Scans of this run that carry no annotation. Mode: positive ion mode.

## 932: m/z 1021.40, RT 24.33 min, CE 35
(341.25 3)|(358.29 4)
(473.32 10)|(549.22 4)
(646.25 3)|(731.35 3)
(743.31 3)|(760.43 3)
(778.39 4)|(861.27 3)
(880.53 3)|(891.59 2)
(906.54 11)|(907.37 6)
(912.51 3)|(930.54 8)
(949.43 4)|(974.87 5)
(982.74 3)|(984.79 7)
(985.60 3)|(986.62 5)
(990.55 3)|(1000.20 3)
(1001.07 3)|(1002.50 20)
(1003.41 43)|(1004.45 100)

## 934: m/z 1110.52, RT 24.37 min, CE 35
(496.30 2)|(513.42 100)
(1091.72 3)|(1092.53 4)
(1093.49 3)

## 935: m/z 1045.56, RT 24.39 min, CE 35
(521.42 8)|(584.47 6)
(652.56 4)|(698.15 7)
(741.40 7)|(758.40 11)
(827.63 10)|(845.79 5)
(854.97 4)|(898.79 5)
(915.51 4)|(919.37 5)
(930.26 5)|(931.08 7)
(932.59 4)|(983.48 5)
(985.16 5)|(992.12 4)
(997.60 6)|(1001.56 31)
(1008.94 9)|(1009.85 11)
(1010.75 7)|(1015.54 31)
(1024.90 4)|(1026.95 36)
(1027.69 100)|(1028.60 26)

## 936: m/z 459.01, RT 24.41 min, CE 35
(232.00 4)|(250.10 15)
(301.20 2)|(330.80 6)
(338.15 4)|(338.92 41)
(345.03 2)|(348.94 2)
(352.01 34)|(364.99 8)
(366.00 2)|(368.14 3)
(382.90 100)|(384.19 3)
(399.68 3)|(401.00 6)
(412.56 4)|(413.22 3)
(414.05 3)|(414.99 5)
(422.82 5)|(425.21 2)
(426.94 5)|(440.86 39)
(442.07 37)|(458.88 3)

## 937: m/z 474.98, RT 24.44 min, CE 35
(187.89 2)|(263.94 6)
(265.88 24)|(295.83 15)
(297.02 5)|(297.96 14)
(338.00 6)|(339.02 4)
(361.12 3)|(366.01 2)
(381.03 6)|(398.93 3)
(401.95 3)|(402.92 3)
(428.00 2)|(429.23 5)
(430.05 7)|(431.05 4)
(439.04 7)|(440.05 3)
(441.97 2)|(443.03 4)
(454.73 3)|(456.29 22)
(457.16 72)|(458.01 100)
(465.11 2)|(475.03 3)

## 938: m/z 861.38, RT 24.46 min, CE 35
(358.20 8)|(456.44 10)
(473.19 34)|(504.73 9)
(601.21 29)|(617.90 12)
(621.28 8)|(725.03 35)
(728.83 14)|(746.22 20)
(746.96 63)|(748.29 9)
(766.64 8)|(770.53 13)
(784.37 9)|(797.65 10)
(814.66 21)|(816.98 11)
(822.74 15)|(824.70 36)
(825.42 10)|(827.11 9)
(829.00 9)|(838.83 10)
(840.83 20)|(842.80 100)
(843.48 58)|(844.34 30)

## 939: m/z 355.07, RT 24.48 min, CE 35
(260.78 2)|(267.06 100)
(270.11 5)|(281.20 2)
(284.81 15)|(296.23 3)
(309.27 3)|(310.93 3)
(319.04 5)|(326.18 3)
(327.08 4)|(334.80 3)
(336.06 6)|(336.93 47)
(338.10 9)|(339.10 5)
(354.85 4)

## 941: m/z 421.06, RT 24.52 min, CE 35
(178.09 2)|(209.95 100)
(306.97 2)|(327.06 2)
(346.99 2)|(376.23 2)
(377.06 6)|(384.90 3)
(402.24 9)|(403.01 33)
(403.99 39)|(420.84 2)

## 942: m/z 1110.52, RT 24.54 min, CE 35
(495.38 2)|(496.46 3)
(513.28 100)|(1091.23 3)
(1091.99 3)|(1092.69 3)
(1093.64 2)

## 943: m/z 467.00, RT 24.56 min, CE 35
(290.06 2)|(372.86 3)
(394.83 8)|(430.98 16)
(447.08 6)|(448.19 13)
(449.01 31)|(450.07 100)
(458.39 2)

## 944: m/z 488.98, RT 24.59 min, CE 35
(175.13 4)|(356.27 3)
(372.10 4)|(372.98 4)
(374.87 3)|(382.06 16)
(382.92 4)|(395.07 10)
(398.00 4)|(400.42 5)
(401.10 19)|(402.08 5)
(426.14 4)|(442.23 4)
(443.06 4)|(444.99 10)
(451.86 4)|(452.98 24)
(459.03 4)|(460.16 5)
(467.29 4)|(468.04 16)
(469.05 57)|(470.29 29)
(471.04 100)|(472.01 91)
(479.02 5)|(480.06 4)

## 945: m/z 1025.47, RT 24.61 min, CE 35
(663.30 26)|(681.40 17)
(733.37 15)|(794.30 17)
(796.09 12)|(804.30 13)
(813.34 43)|(822.43 42)
(849.48 11)|(864.63 15)
(875.36 74)|(888.77 11)
(893.37 67)|(910.73 43)
(920.49 15)|(926.31 24)
(927.54 19)|(933.00 14)
(944.51 12)|(965.42 13)
(978.78 17)|(988.75 18)
(990.03 44)|(1004.26 19)
(1005.28 13)|(1006.36 30)
(1007.05 77)|(1008.21 100)

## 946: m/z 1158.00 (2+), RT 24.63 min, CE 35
(513.42 11)|(514.60 15)
(805.43 7)|(835.23 3)
(887.81 3)|(955.24 4)
(1001.49 7)|(1010.24 18)
(1019.27 100)|(1021.33 3)
(1022.00 3)|(1043.58 4)
(1096.96 3)|(1097.58 11)
(1098.61 10)|(1099.62 3)
(1110.42 3)|(1111.80 5)
(1113.85 7)|(1114.69 5)
(1131.50 7)|(1133.83 3)
(1139.50 20)|(1140.46 16)
(1509.93 4)|(1510.71 39)
(1511.67 21)|(1668.75 6)

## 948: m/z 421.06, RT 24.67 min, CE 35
(210.02 100)|(288.01 2)
(322.06 2)|(326.91 3)
(376.42 3)|(377.09 5)
(388.93 2)|(390.92 2)
(401.06 2)|(402.19 6)
(402.99 44)|(404.03 35)

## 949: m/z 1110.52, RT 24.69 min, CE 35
(495.34 2)|(496.42 3)
(513.31 100)|(995.56 3)
(1091.45 2)|(1092.06 3)
(1092.69 4)|(1093.61 2)

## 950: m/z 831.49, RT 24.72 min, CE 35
(305.24 5)|(344.25 10)
(362.31 21)|(475.34 8)
(485.18 5)|(514.35 7)
(532.34 58)|(548.38 7)
(566.39 12)|(613.41 8)
(631.36 37)|(649.34 6)
(667.31 11)|(685.51 5)
(716.84 33)|(717.86 7)
(784.80 7)|(785.76 5)
(792.91 7)|(794.85 20)
(795.57 10)|(799.86 5)
(800.95 8)|(801.76 8)
(810.79 10)|(811.71 9)
(812.71 53)|(813.56 100)

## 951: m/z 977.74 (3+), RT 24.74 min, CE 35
(647.20 5)|(787.34 5)
(804.89 4)|(805.51 11)
(840.66 5)|(857.50 7)
(862.85 4)|(863.69 4)
(879.04 12)|(879.64 5)
(884.98 100)|(903.75 3)
(933.43 5)|(941.01 4)
(958.98 9)|(960.01 9)
(1054.69 4)|(1063.46 33)
(1064.10 27)|(1099.18 17)
(1134.36 5)|(1142.52 21)
(1143.26 10)|(1178.06 12)
(1178.77 10)|(1213.81 11)
(1271.13 4)|(1326.96 9)

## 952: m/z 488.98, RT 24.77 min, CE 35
(330.00 5)|(353.05 4)
(371.09 4)|(372.09 5)
(374.17 4)|(382.05 12)
(393.11 6)|(394.99 6)
(397.13 6)|(400.02 5)
(401.05 19)|(402.17 5)
(428.14 4)|(442.98 4)
(444.25 5)|(444.96 7)
(450.79 4)|(452.06 7)
(452.93 15)|(454.40 4)
(456.34 4)|(459.16 8)
(468.06 18)|(469.08 48)
(470.14 22)|(471.00 99)
(471.96 100)|(488.70 4)

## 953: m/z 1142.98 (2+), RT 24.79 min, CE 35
(864.68 15)|(943.33 14)
(973.66 21)|(1003.29 39)
(1004.19 16)|(1028.88 16)
(1054.52 18)|(1063.73 100)
(1064.50 14)|(1076.34 44)
(1091.97 16)|(1094.40 16)
(1104.07 17)|(1106.33 32)
(1107.14 16)|(1108.09 18)
(1110.05 14)|(1112.48 29)
(1113.48 25)|(1115.80 14)
(1122.33 23)|(1124.31 42)
(1125.12 83)|(1126.10 16)
(1364.51 14)|(1478.62 38)
(1479.58 20)|(1550.13 17)

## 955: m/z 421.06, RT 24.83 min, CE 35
(178.03 2)|(210.06 100)
(287.99 2)|(323.11 2)
(326.90 4)|(375.04 2)
(377.05 9)|(378.09 4)
(384.86 4)|(385.96 2)
(390.09 2)|(400.92 4)
(402.26 12)|(403.03 39)
(403.99 36)|(421.07 3)

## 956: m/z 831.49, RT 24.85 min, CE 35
(362.23 16)|(475.47 5)
(509.22 7)|(514.53 4)
(532.31 31)|(566.42 9)
(613.24 5)|(631.48 24)
(649.37 6)|(667.47 8)
(685.36 6)|(716.27 9)
(716.93 23)|(717.80 7)
(734.93 5)|(737.87 6)
(744.55 4)|(784.93 10)
(792.94 10)|(795.00 22)
(796.01 8)|(799.02 4)
(800.90 4)|(801.60 6)
(807.20 4)|(811.12 18)
(812.51 24)|(813.48 100)

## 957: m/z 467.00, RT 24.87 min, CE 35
(290.08 3)|(373.02 4)
(394.98 6)|(407.18 2)
(420.91 3)|(422.97 3)
(430.91 14)|(432.07 2)
(435.04 3)|(446.13 3)
(447.07 5)|(448.08 9)
(448.98 34)|(450.00 100)
(466.98 3)

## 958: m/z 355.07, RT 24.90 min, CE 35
(240.93 2)|(261.11 2)
(267.03 100)|(269.29 2)
(270.04 3)|(284.26 3)
(285.02 12)|(297.05 2)
(309.05 2)|(310.17 3)
(311.04 5)|(313.27 3)
(318.89 5)|(327.11 5)
(334.89 3)|(336.24 12)
(336.95 47)|(337.91 9)
(339.11 6)|(354.95 2)

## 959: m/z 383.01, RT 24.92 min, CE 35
(229.08 3)|(250.09 5)
(262.97 4)|(265.15 3)
(268.08 4)|(281.08 3)
(288.87 6)|(309.88 3)
(310.90 7)|(312.28 3)
(320.77 3)|(322.82 4)
(330.95 26)|(336.08 3)
(337.07 5)|(338.93 100)
(340.01 6)|(341.90 3)
(347.04 7)|(348.88 7)
(354.14 5)|(355.12 9)
(362.27 3)|(362.96 5)
(364.25 39)|(364.99 82)
(365.92 15)|(382.96 6)

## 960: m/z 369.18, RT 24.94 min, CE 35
(169.14 5)|(201.15 15)
(227.13 17)|(275.08 8)
(278.02 3)|(281.07 9)
(297.18 5)|(298.13 27)
(299.01 3)|(300.08 6)
(311.07 4)|(323.12 8)
(324.55 5)|(325.31 9)
(326.07 5)|(327.95 7)
(332.59 9)|(333.28 4)
(337.97 3)|(340.52 7)
(341.16 46)|(341.94 3)
(349.02 5)|(350.19 15)
(350.98 100)|(352.02 18)
(359.79 4)|(368.87 8)

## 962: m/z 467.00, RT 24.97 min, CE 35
(290.04 3)|(350.10 3)
(358.03 4)|(372.95 4)
(391.07 3)|(394.84 8)
(420.65 4)|(423.08 4)
(430.95 21)|(435.09 4)
(446.33 3)|(447.09 11)
(448.18 18)|(449.10 52)
(450.03 100)|(457.27 3)

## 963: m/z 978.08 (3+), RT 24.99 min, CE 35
(787.22 5)|(805.31 13)
(806.28 7)|(813.19 5)
(863.18 5)|(863.84 13)
(878.78 11)|(885.12 84)
(933.20 8)|(941.45 11)
(957.31 7)|(959.22 17)
(959.88 19)|(960.58 10)
(961.72 6)|(1055.07 12)
(1063.74 100)|(1064.81 20)
(1098.99 10)|(1099.76 14)
(1142.35 8)|(1143.08 9)
(1143.76 12)|(1178.24 17)
(1213.72 7)|(1214.45 6)
(1269.65 5)|(1327.74 7)

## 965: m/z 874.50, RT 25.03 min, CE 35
(348.23 22)|(461.32 17)
(513.35 32)|(527.36 11)
(558.41 18)|(575.46 37)
(674.45 26)|(693.19 12)
(711.53 12)|(737.97 20)
(759.82 69)|(760.90 12)
(780.81 12)|(782.69 10)
(814.54 15)|(817.25 13)
(820.04 11)|(827.72 17)
(829.71 10)|(835.92 11)
(837.06 15)|(838.29 36)
(839.35 21)|(842.08 10)
(853.87 31)|(855.70 100)
(856.67 91)|(857.67 40)

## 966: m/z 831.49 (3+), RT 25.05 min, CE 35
(362.34 17)|(475.12 9)
(509.43 7)|(532.49 30)
(566.27 9)|(631.34 20)
(667.38 10)|(694.52 7)
(703.45 7)|(716.80 37)
(717.83 12)|(737.98 17)
(758.95 10)|(767.38 7)
(783.52 8)|(784.61 10)
(793.23 8)|(794.31 8)
(795.02 12)|(795.69 13)
(799.03 7)|(810.95 24)
(811.91 11)|(812.75 62)
(813.58 100)|(814.50 9)
(1159.40 12)|(1250.42 20)

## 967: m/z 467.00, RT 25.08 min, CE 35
(290.07 2)|(350.07 3)
(358.06 3)|(372.90 5)
(390.92 3)|(394.20 2)
(395.03 8)|(422.32 4)
(423.16 4)|(429.15 2)
(430.97 18)|(435.06 3)
(438.26 2)|(446.25 2)
(447.22 6)|(448.34 25)
(449.17 45)|(450.03 100)

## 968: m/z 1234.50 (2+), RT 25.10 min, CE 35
(647.49 7)|(832.10 6)
(867.67 6)|(910.82 14)
(946.50 10)|(982.03 12)
(1031.56 6)|(1086.04 29)
(1086.65 11)|(1095.03 100)
(1095.68 64)|(1106.00 7)
(1120.41 8)|(1167.45 6)
(1175.82 6)|(1187.73 12)
(1189.52 11)|(1195.94 6)
(1198.14 7)|(1215.50 10)
(1216.75 34)|(1219.49 6)
(1662.66 62)|(1663.67 28)
(1720.45 6)|(1820.81 6)
(1914.77 6)|(1953.66 9)

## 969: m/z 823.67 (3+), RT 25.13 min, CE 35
(647.63 11)|(686.75 18)
(687.83 11)|(692.02 8)
(695.37 19)|(708.78 51)
(709.81 39)|(730.51 79)
(731.21 30)|(732.18 9)
(759.90 17)|(760.80 10)
(763.49 11)|(776.82 23)
(777.80 8)|(779.79 11)
(785.44 10)|(786.92 34)
(787.84 24)|(800.62 9)
(802.92 21)|(803.84 9)
(804.75 100)|(805.62 94)
(806.39 29)|(832.06 9)
(911.26 24)|(946.35 9)

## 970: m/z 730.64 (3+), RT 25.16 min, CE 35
(594.89 19)|(615.83 58)
(616.92 48)|(632.48 11)
(633.87 26)|(636.83 13)
(668.10 17)|(683.02 12)
(683.88 20)|(685.11 19)
(686.04 20)|(686.82 11)
(693.99 43)|(694.84 35)
(697.91 33)|(699.00 15)
(699.97 17)|(709.04 14)
(710.05 44)|(711.18 21)
(711.94 100)|(712.92 97)
(713.98 15)|(831.87 36)
(832.65 30)|(867.67 12)
(911.44 11)|(982.38 14)

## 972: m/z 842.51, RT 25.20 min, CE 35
(255.20 15)|(272.27 14)
(320.24 8)|(353.13 10)
(368.31 8)|(436.09 55)
(454.19 16)|(472.41 11)
(513.42 14)|(535.40 29)
(553.38 22)|(567.29 6)
(571.34 12)|(672.54 7)
(705.75 6)|(727.83 16)
(728.78 10)|(780.35 11)
(798.51 83)|(800.73 7)
(803.41 6)|(805.45 8)
(806.20 14)|(807.32 11)
(812.42 21)|(823.96 74)
(824.72 100)|(825.66 19)

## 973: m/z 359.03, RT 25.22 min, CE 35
(130.01 2)|(175.26 3)
(187.12 4)|(244.97 2)
(270.01 4)|(270.99 2)
(288.12 2)|(300.97 4)
(313.04 5)|(314.34 4)
(315.02 6)|(317.72 3)
(322.17 3)|(323.17 10)
(324.06 3)|(326.95 4)
(330.09 2)|(331.06 5)
(340.26 12)|(341.04 100)
(342.18 16)|(358.75 9)

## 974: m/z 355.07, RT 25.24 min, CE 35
(260.94 3)|(267.01 100)
(270.21 2)|(284.35 3)
(284.95 9)|(309.09 3)
(311.16 7)|(312.12 2)
(314.02 3)|(318.97 4)
(327.00 4)|(335.26 2)
(336.46 15)|(337.11 30)
(338.11 5)|(339.19 4)
(354.79 2)

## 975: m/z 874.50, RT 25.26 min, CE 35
(348.35 10)|(513.43 16)
(558.20 14)|(575.19 13)
(674.13 14)|(728.64 9)
(738.10 10)|(759.40 16)
(760.09 29)|(784.36 12)
(785.80 11)|(801.71 10)
(811.78 11)|(814.32 26)
(823.12 9)|(827.89 12)
(830.59 14)|(836.06 14)
(837.80 33)|(838.66 21)
(841.68 10)|(843.48 23)
(844.41 100)|(853.73 12)
(854.63 14)|(855.58 77)
(856.51 97)|(857.49 29)

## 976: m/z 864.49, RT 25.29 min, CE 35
(410.34 3)|(611.40 3)
(664.46 6)|(690.54 6)
(708.41 76)|(749.71 4)
(760.41 4)|(786.53 3)
(802.37 8)|(803.50 6)
(804.58 49)|(805.70 3)
(820.49 37)|(822.55 3)
(828.42 8)|(834.61 6)
(844.43 2)|(845.97 20)
(846.61 100)|(847.58 9)

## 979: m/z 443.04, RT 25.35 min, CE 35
(156.09 6)|(177.96 3)
(199.99 37)|(231.94 10)
(234.10 2)|(255.23 3)
(264.98 31)|(266.03 100)
(267.12 3)|(323.03 16)
(334.18 2)|(336.07 14)
(349.06 3)|(398.01 2)
(398.91 2)|(406.78 4)
(407.83 2)|(410.01 9)
(413.07 4)|(413.92 2)
(422.80 3)|(424.15 14)
(425.06 23)|(426.03 45)
(427.02 3)|(428.35 2)
(433.20 7)|(433.98 6)

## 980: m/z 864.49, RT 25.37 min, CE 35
(410.33 3)|(664.45 6)
(690.59 5)|(708.44 67)
(760.56 3)|(786.54 3)
(802.53 10)|(804.02 15)
(804.64 36)|(820.56 30)
(828.45 6)|(834.63 5)
(846.54 100)|(847.54 7)

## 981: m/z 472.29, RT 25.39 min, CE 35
(140.06 6)|(157.04 2)
(158.05 11)|(175.12 19)
(193.99 2)|(210.28 3)
(212.24 13)|(230.08 2)
(254.31 11)|(255.12 100)
(272.14 44)|(280.18 4)
(378.76 3)|(385.24 3)
(393.26 4)|(426.17 3)
(427.06 3)|(427.97 3)
(430.42 5)|(436.31 7)
(437.22 5)|(440.06 4)
(442.22 20)|(453.30 4)
(454.19 33)|(455.26 14)
(461.91 3)|(462.94 6)

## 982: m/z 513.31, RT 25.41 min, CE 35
(175.09 26)|(268.18 21)
(311.22 27)|(339.31 44)
(356.08 12)|(394.97 10)
(399.06 21)|(418.89 12)
(453.40 26)|(467.43 13)
(468.89 14)|(474.91 12)
(477.04 14)|(478.10 15)
(479.17 18)|(480.92 16)
(482.90 9)|(490.39 11)
(491.32 13)|(492.83 16)
(494.23 25)|(494.88 80)
(495.61 85)|(496.40 100)
(497.51 10)|(502.73 15)
(503.78 30)|(504.63 12)

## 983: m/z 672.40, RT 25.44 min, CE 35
(212.24 4)|(255.09 32)
(270.22 5)|(272.28 10)
(368.35 4)|(383.38 4)
(385.39 6)|(455.41 4)
(472.33 5)|(557.91 8)
(571.36 3)|(577.85 3)
(593.46 5)|(610.42 5)
(612.23 2)|(625.70 3)
(626.50 3)|(628.41 100)
(635.26 3)|(636.23 7)
(637.39 10)|(638.46 3)
(639.86 3)|(642.57 6)
(652.01 2)|(653.73 27)
(654.50 37)|(655.50 16)

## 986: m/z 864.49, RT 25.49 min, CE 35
(410.33 3)|(664.47 5)
(690.57 5)|(708.49 69)
(760.53 3)|(786.56 2)
(802.47 8)|(803.63 8)
(804.58 43)|(820.51 31)
(822.51 2)|(828.44 6)
(834.56 6)|(846.57 100)
(847.60 7)

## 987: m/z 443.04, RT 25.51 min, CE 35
(155.98 4)|(178.03 4)
(200.04 33)|(232.04 8)
(234.12 4)|(255.17 5)
(264.97 30)|(266.01 100)
(323.02 16)|(329.09 3)
(333.92 4)|(336.00 11)
(384.06 4)|(398.99 4)
(406.96 5)|(409.99 7)
(410.97 3)|(412.13 5)
(413.13 5)|(414.00 4)
(421.75 4)|(422.94 4)
(424.17 18)|(425.08 27)
(426.03 41)|(427.30 5)
(433.45 10)|(434.54 7)

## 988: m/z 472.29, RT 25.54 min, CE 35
(140.10 6)|(158.13 8)
(175.06 17)|(212.13 14)
(230.21 2)|(255.05 100)
(272.17 38)|(280.21 5)
(385.21 3)|(393.37 2)
(414.81 2)|(425.14 2)
(426.17 5)|(427.13 3)
(428.04 3)|(429.14 2)
(430.34 3)|(436.23 5)
(437.19 3)|(439.86 3)
(442.26 19)|(452.00 2)
(453.69 15)|(454.41 21)
(455.26 11)|(462.73 5)
(463.57 3)

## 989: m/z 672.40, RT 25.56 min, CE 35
(212.06 3)|(254.50 5)
(255.13 29)|(270.08 5)
(272.22 11)|(368.12 5)
(383.12 4)|(385.35 5)
(455.39 4)|(472.21 4)
(557.86 14)|(571.49 3)
(593.48 5)|(610.28 4)
(611.55 6)|(612.27 4)
(614.44 3)|(619.36 5)
(626.14 3)|(628.46 100)
(635.98 15)|(637.37 13)
(639.63 5)|(642.52 9)
(652.00 9)|(653.77 37)
(654.54 38)|(655.46 22)

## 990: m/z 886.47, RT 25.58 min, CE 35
(513.33 14)|(514.47 2)
(771.83 5)|(812.51 5)
(824.53 4)|(825.46 4)
(826.43 4)|(842.54 100)
(849.71 3)|(850.54 2)
(856.34 3)|(866.11 3)
(867.65 10)|(868.56 8)

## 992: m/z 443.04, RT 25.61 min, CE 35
(156.03 6)|(177.95 3)
(200.05 36)|(232.08 9)
(233.98 3)|(265.03 27)
(266.01 100)|(267.02 3)
(323.11 18)|(334.11 3)
(336.06 10)|(348.94 3)
(383.82 6)|(406.98 3)
(409.86 9)|(410.97 3)
(412.33 6)|(413.59 7)
(421.53 3)|(423.46 5)
(424.14 12)|(425.06 31)
(426.10 44)|(427.08 3)
(433.09 4)|(433.95 8)
(434.92 4)|(442.78 3)

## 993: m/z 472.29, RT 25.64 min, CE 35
(140.01 7)|(158.13 9)
(175.12 21)|(210.20 3)
(212.11 12)|(254.36 14)
(255.12 100)|(272.19 42)
(280.29 6)|(375.25 2)
(393.46 3)|(425.25 2)
(426.06 5)|(427.07 4)
(428.18 4)|(430.11 3)
(436.17 8)|(437.26 5)
(439.95 5)|(442.26 24)
(452.06 3)|(453.30 6)
(454.04 31)|(454.81 19)
(455.47 5)|(456.85 4)
(462.67 3)|(463.47 3)

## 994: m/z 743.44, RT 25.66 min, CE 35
(255.25 20)|(272.18 8)
(320.21 14)|(337.02 8)
(341.30 5)|(436.21 13)
(454.20 9)|(472.31 6)
(571.48 5)|(628.83 21)
(654.53 4)|(664.48 5)
(681.35 6)|(683.31 6)
(689.53 4)|(699.46 38)
(704.63 5)|(707.04 15)
(708.30 6)|(710.99 8)
(712.38 4)|(713.44 8)
(721.82 4)|(722.99 9)
(724.02 7)|(724.75 15)
(725.48 100)|(726.42 13)

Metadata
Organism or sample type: Homo sapiens
MS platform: Thermo LTQ XL
This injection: treatment: exercise on treadmill; fraction: gel slice 8; method: gel loaded with 175ug_Peptide; material: sweat; chromatography: Reversed phase; Easy-Spray PepMap 50µm x 150µm, 100Å, 2µm
Project: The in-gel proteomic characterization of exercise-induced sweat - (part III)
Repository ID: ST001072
